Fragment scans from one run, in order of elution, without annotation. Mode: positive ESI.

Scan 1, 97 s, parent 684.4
(269.1 30)
(285.1 26)
(325.2 58)
(341.2 89)
(343.0 22)
(355.2 206)
(359.0 490)
(429.2 999)
(445.3 22)

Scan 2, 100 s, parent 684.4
(269.1 34)
(285.1 34)
(325.2 44)
(341.2 88)
(355.3 194)
(358.9 473)
(429.3 999)

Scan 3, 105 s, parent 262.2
(118.0 89)
(130.0 39)
(196.2 35)
(216.2 287)
(234.2 389)
(244.1 999)

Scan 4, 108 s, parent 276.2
(86.0 21)
(132.0 108)
(144.1 51)
(230.2 398)
(248.2 501)
(258.2 999)

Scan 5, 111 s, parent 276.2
(132.1 100)
(144.1 33)
(230.2 305)
(248.2 360)
(258.2 999)

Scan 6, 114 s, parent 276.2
(132.0 107)
(144.0 33)
(230.1 276)
(248.3 324)
(258.2 999)

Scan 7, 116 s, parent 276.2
(132.0 103)
(144.1 33)
(230.1 282)
(248.1 347)
(258.2 999)

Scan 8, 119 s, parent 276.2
(132.0 83)
(144.0 33)
(230.2 252)
(248.1 329)
(258.2 999)

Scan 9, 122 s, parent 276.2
(132.0 85)
(144.1 33)
(230.1 248)
(248.2 293)
(258.2 999)

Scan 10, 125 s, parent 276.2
(132.1 98)
(144.0 33)
(230.1 252)
(248.2 318)
(258.2 999)

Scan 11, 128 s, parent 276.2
(85.9 20)
(132.0 89)
(144.0 29)
(230.2 258)
(248.3 317)
(258.2 999)

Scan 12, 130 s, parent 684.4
(269.1 33)
(299.0 21)
(325.1 48)
(341.1 91)
(355.2 188)
(358.9 487)
(429.2 999)

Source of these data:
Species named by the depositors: Cudrania tricuspidata
Data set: Cudrania Other Instrument
Tags: Cudrania
Repository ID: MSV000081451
